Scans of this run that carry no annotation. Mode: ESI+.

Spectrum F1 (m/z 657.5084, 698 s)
# m/z	Abundance
106.0689	0.10
133.0890	0.06
148.0082	0.07
153.1283	0.08
169.0486	0.07
190.0257	0.06
195.9684	0.06
200.1395	0.06
200.9700	0.06
206.8943	0.07
213.1193	0.07
218.9216	0.07
226.9554	0.17
245.2423	0.06
245.2734	0.06
267.2639	0.06
317.2114	0.10
319.2184	0.11
321.2301	0.06
323.3099	0.06
326.2711	0.07
329.2380	0.08
338.2712	0.06
339.2823	0.06
341.2925	0.07
373.2389	0.08
409.0262	0.07
430.0504	0.07
495.4608	0.08
515.0080	0.06
555.9726	0.08
597.5401	0.06
602.3868	0.07
655.3298	0.06
655.4852	0.29
657.5073	1.00

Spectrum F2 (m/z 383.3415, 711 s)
# m/z	Abundance
79.9885	0.10
110.9991	0.11
138.1301	0.10
143.0727	0.12
158.0852	0.15
159.0932	0.10
171.0854	0.11
173.0986	0.10
194.1159	0.07
205.1586	0.11
214.0946	0.10
214.2633	0.08
228.1603	0.08
230.1132	0.11
258.1323	0.10
276.1183	0.13
284.2140	0.16
290.0581	0.16
297.0742	0.12
297.3347	0.06
298.3021	0.12
299.1232	0.10
324.3209	0.13
345.1468	0.08
356.7202	0.09
358.8596	0.09
383.3392	1.00

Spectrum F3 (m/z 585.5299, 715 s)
# m/z	Abundance
105.0082	0.08
110.0613	0.08
142.1037	0.06
163.1449	0.09
163.9787	0.07
176.0685	0.08
177.1146	0.06
221.1373	0.07
248.9902	0.07
260.1602	0.07
277.2224	0.07
282.2793	0.08
286.1826	0.05
288.2048	0.06
299.3112	0.08
301.1402	0.08
312.0341	0.08
324.3627	0.06
331.2041	0.05
371.1552	0.07
388.2595	0.09
404.0451	0.06
418.2365	0.05
426.4599	0.05
464.2527	0.05
475.3514	0.08
485.4025	0.06
510.5926	0.06
567.4636	0.06
568.9894	0.06
575.2513	0.08
582.5450	0.07
583.2361	0.05
583.3898	0.09
583.5290	0.07
585.5272	1.00

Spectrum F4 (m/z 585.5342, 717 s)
# m/z	Abundance
120.0853	0.03
124.0871	0.04
138.0977	0.04
162.9936	0.04
169.0561	0.04
190.0145	0.03
193.1953	0.03
218.9566	0.03
226.0401	0.03
226.9571	0.05
233.0239	0.04
240.0770	0.04
255.2285	0.05
282.2837	0.03
286.1686	0.04
286.2056	0.04
298.2240	0.04
301.2180	0.05
307.1882	0.05
310.3214	0.03
313.2311	0.04
342.0526	0.04
346.9968	0.03
363.1550	0.03
400.1254	0.03
418.2635	0.05
419.0770	0.04
421.0897	0.03
430.0580	0.03
458.3297	0.04
532.7603	0.04
540.6812	0.03
563.0201	0.03
583.5256	0.04
583.5856	0.03
585.5329	1.00

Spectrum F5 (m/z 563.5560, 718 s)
# m/z	Abundance
89.1124	0.20
97.0977	0.15
101.0668	0.17
123.1021	0.14
166.1259	0.17
197.2354	0.17
216.9358	0.16
219.2079	0.15
249.0182	0.21
276.1576	0.19
282.2798	0.46
287.8000	0.15
299.3071	0.55
300.3073	0.25
304.9815	0.16
305.2002	0.15
306.2916	0.19
308.2979	0.57
309.3042	0.16
310.3097	0.56
311.3177	0.32
325.2872	0.21
325.3316	0.28
326.3191	0.16
327.3395	1.00
328.3374	0.29
329.8131	0.15
336.3266	0.62
337.3328	0.23
353.3556	0.74
354.9457	0.17
355.3784	0.15
448.3479	0.16
560.5229	0.28
561.3294	0.15
563.5554	0.21

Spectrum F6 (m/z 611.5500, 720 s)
# m/z	Abundance
147.0141	0.09
155.1820	0.09
169.1212	0.09
184.1531	0.12
190.0260	0.11
199.0081	0.09
203.9770	0.09
204.1133	0.13
208.8837	0.09
249.1180	0.10
274.8767	0.09
281.0576	0.11
281.1776	0.09
284.2789	0.11
289.2445	0.09
294.1674	0.11
296.2542	0.10
299.3037	0.10
308.2876	0.10
310.3080	0.12
325.3265	0.17
333.1746	0.10
336.1820	0.14
337.3311	0.10
350.3868	0.09
356.9701	0.10
386.2837	0.09
414.0312	0.09
446.2448	0.10
550.0647	0.10
563.5493	0.09
608.4822	0.13
608.5361	0.09
609.3897	0.13
609.5235	0.10
611.5522	1.00

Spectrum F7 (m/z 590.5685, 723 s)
# m/z	Abundance
127.0878	0.12
136.1170	0.09
151.1152	0.10
153.1281	0.09
167.0487	0.10
168.8882	0.09
173.0782	0.11
190.0200	0.20
197.1722	0.09
244.0450	0.09
256.3222	0.10
265.0616	0.11
295.9285	0.09
307.1709	0.10
308.2929	0.60
309.1285	0.09
309.3030	0.15
325.3230	0.89
326.3246	0.35
326.3908	0.11
329.1403	0.09
335.3409	0.15
336.1265	0.12
336.3271	0.58
337.3362	0.13
353.3541	1.00
354.3604	0.24
410.0274	0.10
430.5159	0.10
433.3955	0.09
477.1550	0.09
587.5472	0.50
587.6476	0.11
588.1567	0.10
588.5502	0.19
590.5688	0.24

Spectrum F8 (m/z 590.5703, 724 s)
# m/z	Abundance
98.9234	0.10
107.9690	0.10
114.0337	0.11
141.0710	0.14
147.0137	0.12
149.1302	0.10
163.0063	0.12
231.0829	0.10
237.1109	0.11
252.0595	0.10
252.2268	0.10
257.0834	0.13
274.7046	0.13
296.2089	0.10
302.3646	0.11
308.2942	0.98
309.2954	0.26
325.3212	0.86
326.2758	0.10
326.3263	0.22
327.3320	0.12
331.2136	0.10
336.3265	0.97
337.3301	0.30
353.3521	1.00
354.3596	0.17
406.3326	0.12
430.0540	0.13
434.0495	0.11
444.7625	0.11
478.5584	0.10
528.4744	0.11
587.5429	0.31
588.5466	0.43
588.5996	0.17
590.5687	0.13

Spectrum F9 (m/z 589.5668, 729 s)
# m/z	Abundance
90.9738	0.18
108.1116	0.20
112.0744	0.15
124.0872	0.16
131.0694	0.15
143.1136	0.16
176.0672	0.15
176.0935	0.25
190.0201	0.22
195.1177	0.23
202.9926	0.16
224.9626	0.16
234.0782	0.18
247.1604	0.18
255.1366	0.22
282.2814	0.21
284.2955	0.16
307.0456	0.15
308.2964	0.55
309.3004	0.22
314.1714	0.17
325.3278	0.64
326.3227	0.25
336.3290	0.15
337.3417	0.24
340.0962	0.17
351.3355	0.15
353.3589	0.62
359.2564	0.18
409.0903	0.18
423.9543	0.15
576.3812	0.16
586.5375	0.72
587.3762	0.18
587.5527	1.00
589.5717	0.38

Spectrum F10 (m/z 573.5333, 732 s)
# m/z	Abundance
92.0536	0.12
104.0058	0.14
107.9624	0.12
109.0993	0.11
134.9987	0.14
146.9168	0.14
147.0132	0.11
158.9578	0.15
161.1281	0.11
162.0428	0.12
163.0464	0.14
176.0600	0.23
197.0432	0.13
206.8876	0.13
216.9193	0.10
227.2005	0.13
228.2624	0.15
255.2277	0.18
260.1696	0.13
283.2678	0.19
288.1980	0.11
290.9322	0.12
301.0998	0.12
303.0795	0.12
307.2221	0.11
339.3410	0.17
343.1296	0.10
350.3376	0.16
366.7882	0.11
367.3633	0.11
541.9422	0.16
570.5620	0.10
571.4117	0.11
571.4644	0.13
571.5139	0.13
573.5310	1.00

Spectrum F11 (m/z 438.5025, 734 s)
# m/z	Abundance
90.9734	0.10
96.9734	0.11
104.0074	0.08
129.9742	0.13
135.0020	0.13
147.0166	0.14
147.0613	0.10
154.0958	0.08
158.9628	0.14
162.0503	0.08
169.0038	0.10
176.0637	0.19
177.0728	0.13
182.2202	0.12
184.2032	0.13
184.9810	0.10
216.0097	0.14
226.9527	0.15
229.0228	0.12
233.0261	0.11
234.0225	0.16
242.2803	0.14
254.2378	0.13
270.9670	0.11
296.3276	0.08
316.1852	0.10
335.1128	0.13
337.1866	0.14
338.3557	0.11
339.1752	0.09
351.2186	0.14
365.0997	0.15
370.3716	0.11
419.0308	0.14
436.3910	0.08
438.5073	1.00

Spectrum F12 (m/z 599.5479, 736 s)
# m/z	Abundance
89.0591	0.12
90.9810	0.10
104.0046	0.12
147.0179	0.08
158.9628	0.18
160.0296	0.12
162.0477	0.10
162.9955	0.08
174.0517	0.10
193.0233	0.08
195.9730	0.08
200.9527	0.12
212.0950	0.09
233.0291	0.07
244.8334	0.08
252.8197	0.09
277.9815	0.08
279.2291	0.09
286.1810	0.20
288.1913	0.09
292.2218	0.08
295.8862	0.08
315.2102	0.11
321.2313	0.08
329.9978	0.08
331.1543	0.10
355.2084	0.10
365.1603	0.09
366.9440	0.10
367.3650	0.10
390.9206	0.10
407.0685	0.08
459.4436	0.10
532.9876	0.11
534.5721	0.08
599.5487	1.00

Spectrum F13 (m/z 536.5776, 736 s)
# m/z	Abundance
51.9439	0.04
90.9755	0.05
102.0899	0.05
116.1040	0.04
173.0544	0.04
176.0727	0.04
226.0279	0.04
254.2867	0.08
255.9846	0.04
256.2537	0.04
260.1656	0.07
270.1895	0.04
270.3202	0.04
271.3409	0.04
280.1374	0.05
282.2812	0.12
283.2750	0.04
284.2963	0.13
284.8651	0.05
298.0383	0.04
298.9725	0.06
299.3064	0.08
309.2819	0.04
388.8454	0.04
406.1998	0.05
415.8193	0.04
448.1767	0.05
493.5537	0.07
496.1412	0.05
519.2968	0.04
520.5748	0.07
521.5823	0.04
533.3517	0.04
533.5466	0.05
534.6061	0.05
536.5733	1.00

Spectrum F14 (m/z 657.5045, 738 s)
# m/z	Abundance
80.9444	0.11
124.0847	0.10
148.9334	0.09
155.8059	0.12
160.1030	0.14
166.1017	0.13
168.0055	0.13
216.9178	0.23
258.9189	0.12
266.0458	0.12
267.1526	0.14
296.9067	0.11
300.0560	0.10
339.3296	0.18
341.3047	0.13
342.9276	0.13
346.7889	0.10
351.3273	0.13
375.2390	0.19
377.2595	0.12
382.8087	0.11
385.0132	0.13
398.3692	0.13
404.1270	0.13
418.7387	0.10
438.8703	0.10
463.0136	0.10
514.4969	0.11
561.8548	0.10
588.4573	0.11
619.5524	0.11
654.6790	0.10
655.4958	0.10
655.5620	0.12
655.6231	0.13
657.5108	1.00

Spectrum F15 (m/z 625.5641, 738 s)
# m/z	Abundance
85.1010	0.09
86.0922	0.13
87.9801	0.12
175.0448	0.12
176.0656	0.16
186.9032	0.09
206.8908	0.09
226.9495	0.09
230.1376	0.11
242.8443	0.10
253.8676	0.12
257.1818	0.09
264.2558	0.10
288.1793	0.13
290.9530	0.09
295.0497	0.15
313.2799	0.14
317.8859	0.10
341.3422	0.09
349.3925	0.09
368.4200	0.10
392.9956	0.14
405.2187	0.09
407.8840	0.10
419.9966	0.10
420.1351	0.09
494.3361	0.12
504.1295	0.13
523.5588	0.09
538.5840	0.12
561.1718	0.09
578.5720	0.11
580.5663	0.11
620.6563	0.11
622.5743	0.12
625.5630	1.00

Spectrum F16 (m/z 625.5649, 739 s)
# m/z	Abundance
105.0660	0.11
127.1102	0.10
149.1350	0.09
162.0534	0.09
175.0346	0.08
177.8997	0.08
184.8895	0.07
188.0167	0.08
198.2119	0.09
203.9310	0.09
213.1335	0.08
218.9184	0.07
226.9531	0.07
228.0890	0.08
249.9651	0.10
283.2883	0.07
284.9124	0.09
285.9400	0.07
291.9784	0.08
301.9671	0.07
309.3032	0.09
322.3503	0.07
336.3305	0.07
339.3365	0.20
340.3746	0.09
342.3137	0.09
381.2397	0.08
401.0764	0.10
494.9912	0.09
497.5266	0.07
559.4975	0.07
567.0696	0.12
568.4716	0.09
587.9734	0.07
623.6223	0.07
625.5640	1.00

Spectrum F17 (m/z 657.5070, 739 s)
# m/z	Abundance
90.9775	0.22
95.0862	0.18
124.1203	0.21
131.0830	0.21
134.0192	0.20
158.9622	0.19
159.0360	0.16
168.0367	0.20
170.1537	0.18
177.1052	0.17
180.1845	0.18
184.0312	0.21
203.0661	0.16
216.8117	0.17
226.9505	0.30
243.0615	0.17
258.1586	0.27
266.9874	0.22
286.1787	0.20
305.0146	0.22
315.9813	0.19
317.2143	0.22
318.2184	0.18
319.1162	0.17
319.2690	0.21
321.2504	0.18
326.9619	0.19
328.3401	0.17
345.1884	0.17
375.2473	0.33
403.2769	0.24
520.5438	0.19
587.4591	0.24
588.4620	0.21
654.6574	0.16
657.5126	1.00

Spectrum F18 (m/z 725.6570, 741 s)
# m/z	Abundance
72.9538	0.04
124.0836	0.10
124.1226	0.04
135.0015	0.04
138.9753	0.04
169.1648	0.04
177.1250	0.04
184.9818	0.05
204.1271	0.04
216.9278	0.07
219.2069	0.05
226.9593	0.04
232.1328	0.04
233.0241	0.05
244.0576	0.05
251.9177	0.04
257.2461	0.04
258.1492	0.15
260.1665	1.00
260.2358	0.04
261.1687	0.24
262.1685	0.06
287.9944	0.04
298.9696	0.05
313.2841	0.04
367.9822	0.04
426.9270	0.04
449.6980	0.05
523.5964	0.04
559.6061	0.05
587.4655	0.08
657.4960	0.07
659.5140	0.05
685.4354	0.04
722.6719	0.05
723.5750	0.06

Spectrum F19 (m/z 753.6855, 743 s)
# m/z	Abundance
162.0505	0.07
211.0804	0.08
214.1034	0.05
216.9183	0.06
251.8885	0.06
252.9086	0.07
258.1452	0.05
260.1624	0.23
261.1658	0.10
262.1722	0.05
268.2224	0.07
281.9099	0.05
286.1792	0.22
287.1863	0.10
288.1639	0.07
288.1950	1.00
288.2690	0.06
289.1619	0.06
289.1968	0.17
290.2039	0.05
301.0103	0.06
317.1335	0.05
391.0431	0.07
429.2824	0.06
452.1745	0.06
466.4932	0.05
470.8567	0.06
518.9700	0.05
559.5244	0.06
589.5878	0.07
592.8891	0.05
656.5697	0.06
683.0583	0.05
688.5660	0.07
732.6377	0.06
751.5633	0.06

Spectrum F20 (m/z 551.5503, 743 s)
# m/z	Abundance
72.9162	0.14
90.9736	0.13
109.0974	0.15
123.1145	0.12
140.1349	0.13
158.9630	0.12
226.2533	0.17
228.2627	0.12
231.9565	0.16
234.0289	0.16
243.0859	0.15
256.2657	0.15
261.1595	0.16
264.2654	0.12
267.9589	0.13
268.3072	0.12
282.3129	0.13
285.2978	0.18
288.1859	0.14
294.2785	0.15
296.2960	0.65
297.2992	0.33
304.1259	0.12
310.3118	0.78
311.3293	0.15
312.3177	0.19
313.3230	0.83
314.3309	0.31
324.3140	0.16
327.3394	1.00
328.3371	0.23
338.3452	0.11
340.3262	0.14
381.4214	0.12
489.5170	0.13
508.5463	0.13

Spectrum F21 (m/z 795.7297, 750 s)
# m/z	Abundance
113.9525	0.05
118.1560	0.04
120.9679	0.06
158.9626	0.05
162.0502	0.04
168.0359	0.04
182.0564	0.05
184.0007	0.04
210.8865	0.06
226.9455	0.05
253.1420	0.04
259.1462	0.04
260.1627	1.00
260.7285	0.05
261.1656	0.17
262.1685	0.04
274.1811	0.06
285.9589	0.04
286.1841	0.08
287.9355	0.04
288.1959	0.28
298.1231	0.04
312.0452	0.05
372.8927	0.04
383.1188	0.04
421.8224	0.04
431.0873	0.06
500.9908	0.05
533.4142	0.05
551.9177	0.04
561.4904	0.04
639.3041	0.04
643.5280	0.04
659.5973	0.04
672.5511	0.04
735.5263	0.06

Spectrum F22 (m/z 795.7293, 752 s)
# m/z	Abundance
46.9276	0.03
111.1163	0.03
124.0866	0.03
137.1272	0.03
147.0179	0.03
170.0053	0.03
184.0764	0.03
212.0922	0.03
216.9192	0.03
226.9637	0.03
232.1318	0.05
246.9781	0.04
258.1472	0.12
260.1646	1.00
261.1678	0.14
262.1676	0.04
269.0007	0.03
274.1852	0.08
280.0868	0.04
286.1776	0.08
288.1916	0.05
302.2097	0.03
307.3021	0.03
379.9159	0.03
417.8678	0.04
457.3285	0.03
467.2440	0.03
508.5254	0.03
539.5151	0.03
560.4998	0.10
561.5021	0.06
599.5331	0.03
664.5336	0.04
735.5175	0.03
793.4808	0.06
793.5380	0.08

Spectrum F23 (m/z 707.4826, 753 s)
# m/z	Abundance
96.9226	0.13
101.0700	0.12
167.0944	0.15
171.1010	0.11
176.0692	0.13
182.1184	0.13
234.9053	0.18
235.1308	0.16
242.9555	0.14
243.1352	0.12
260.1611	0.13
265.9936	0.15
286.1745	0.14
295.9070	0.16
303.9419	0.12
314.1033	0.12
320.2953	0.17
322.9333	0.11
325.0587	0.12
344.9511	0.12
369.3664	0.14
394.9284	0.12
478.4526	0.16
484.2574	0.14
502.3140	0.13
523.6718	0.11
543.0350	0.12
548.4822	0.12
555.9984	0.12
560.5026	0.14
568.8729	0.19
579.5619	0.17
607.3906	0.11
639.4955	1.00
640.4987	0.32
641.4984	0.12

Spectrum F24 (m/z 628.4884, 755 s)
# m/z	Abundance
123.1122	0.11
163.0009	0.09
190.0250	0.10
210.1861	0.09
215.1081	0.09
270.2448	0.16
275.1918	0.11
278.2373	0.09
314.2093	0.09
323.1623	0.10
338.2757	0.09
342.2468	0.09
355.3027	0.10
365.1761	0.16
365.3490	0.23
366.3555	0.10
367.3701	0.14
368.3771	0.25
372.1646	0.09
452.3986	0.11
452.9104	0.12
508.5512	0.11
521.5794	0.10
522.5947	0.13
545.3029	0.12
560.3606	0.13
560.5030	1.00
561.5036	0.41
562.5212	0.09
577.5052	0.09
609.5634	0.09
625.0635	0.10
625.5637	0.77
625.6605	0.11
626.5671	0.36
626.6797	0.11

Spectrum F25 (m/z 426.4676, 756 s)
# m/z	Abundance
101.9574	0.09
107.9668	0.11
111.0810	0.14
129.1012	0.12
135.0035	0.12
138.0929	0.11
147.0136	0.12
149.1373	0.14
164.1196	0.10
172.1665	0.12
174.1807	0.12
175.0318	0.16
176.0643	0.11
184.8834	0.11
198.2235	0.17
204.9113	0.11
226.2472	0.13
226.9493	0.11
228.2358	0.10
229.9599	0.11
231.0554	0.11
238.9938	0.11
244.1938	0.10
250.1566	0.14
258.2780	0.12
259.1750	0.13
277.1444	0.13
282.1440	0.10
285.2040	0.11
371.1495	0.09
391.2716	0.18
408.4671	0.14
424.3794	0.11
424.4493	0.20
424.4785	0.36
426.4690	1.00

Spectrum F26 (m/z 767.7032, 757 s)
# m/z	Abundance
101.0702	0.06
101.0881	0.08
107.9606	0.07
126.8390	0.06
155.1244	0.06
158.9625	0.06
164.0136	0.06
166.0890	0.06
169.1619	0.05
176.7982	0.06
206.8852	0.05
226.9517	0.11
229.9538	0.07
230.1389	0.05
232.1259	0.15
232.9781	0.07
233.1754	0.06
260.1652	1.00
261.1688	0.18
261.2039	0.06
267.2567	0.06
272.1011	0.06
288.1997	0.05
299.1272	0.06
332.3392	0.06
480.0114	0.07
480.5559	0.05
535.4104	0.05
560.5297	0.08
619.9734	0.06
627.5372	0.07
639.5626	0.05
640.5068	0.16
641.5449	0.05
707.4467	0.06
764.5000	0.06

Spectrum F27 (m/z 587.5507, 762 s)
# m/z	Abundance
86.1091	0.08
90.9909	0.11
120.9912	0.11
142.9450	0.10
147.0187	0.12
156.9922	0.08
162.0462	0.16
162.9939	0.09
176.0673	0.07
184.8955	0.07
216.9174	0.08
226.9589	0.07
230.1474	0.09
249.9247	0.09
254.0426	0.09
286.1960	0.11
297.1338	0.08
298.9698	0.08
301.2944	0.09
310.3183	0.09
337.9735	0.10
338.3281	0.10
350.3417	0.07
358.9918	0.07
371.9474	0.08
382.4016	0.07
401.4035	0.09
407.3595	0.07
454.4956	0.08
489.4044	0.07
527.2785	0.08
529.2248	0.07
532.2289	0.08
585.5305	0.13
585.6055	0.07
587.5528	1.00

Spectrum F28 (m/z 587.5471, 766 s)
# m/z	Abundance
90.9753	0.10
125.1362	0.08
147.0781	0.10
158.9615	0.09
176.0267	0.08
176.0651	0.09
178.8972	0.10
193.0812	0.09
196.9760	0.08
224.0055	0.07
226.9545	0.11
229.1580	0.06
233.0229	0.06
241.1737	0.06
242.8467	0.09
244.9826	0.06
264.9859	0.07
268.8245	0.08
282.0028	0.06
282.2766	0.08
307.1347	0.07
308.0097	0.07
327.2230	0.07
327.3362	0.15
350.3430	0.08
386.2106	0.07
452.2793	0.08
459.3412	0.08
470.3297	0.06
489.2213	0.08
539.8427	0.07
542.2609	0.08
582.1769	0.08
585.3564	0.08
585.5323	0.17
587.5447	1.00

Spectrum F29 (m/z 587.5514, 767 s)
# m/z	Abundance
83.0469	0.07
109.1017	0.08
132.9879	0.07
133.0864	0.08
134.9482	0.09
148.0348	0.08
158.9619	0.09
162.9963	0.09
166.1198	0.10
213.0521	0.08
216.9223	0.09
218.9123	0.08
256.9652	0.08
274.1774	0.09
278.8946	0.08
295.1422	0.07
299.1066	0.08
308.2817	0.08
310.3035	0.08
311.3024	0.08
314.0124	0.07
327.3371	0.12
336.3229	0.07
353.3425	0.07
362.2310	0.07
367.3686	0.14
368.0846	0.08
394.0566	0.07
395.0201	0.08
403.0491	0.07
539.2166	0.07
545.5404	0.07
546.3904	0.08
559.5300	0.08
585.5396	0.11
587.5472	1.00

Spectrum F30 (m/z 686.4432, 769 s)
# m/z	Abundance
97.0734	0.14
104.0028	0.15
132.9831	0.11
163.0034	0.21
175.0947	0.12
176.1142	0.12
177.0757	0.14
177.1167	0.13
205.1047	0.27
206.8964	0.14
211.0083	0.11
216.9182	0.13
226.9551	0.15
291.0919	0.14
314.1740	0.16
318.2178	0.15
340.2822	0.16
344.2245	0.17
369.8405	0.14
395.8299	0.12
443.2953	0.12
448.9720	0.16
459.0525	0.12
481.7240	0.11
498.2594	0.11
521.4865	0.13
537.5047	0.15
546.5802	0.11
552.4890	0.11
559.5198	0.11
560.4889	0.15
560.5218	0.11
561.4954	0.25
580.9414	0.11
610.4078	0.15
686.4399	1.00

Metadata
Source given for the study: Homo sapiens
MS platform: maXis
Preparation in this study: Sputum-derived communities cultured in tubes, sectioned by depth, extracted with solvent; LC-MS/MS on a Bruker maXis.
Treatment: untreated
Material: sputum culture section
Title: 3D WinCF Tubes
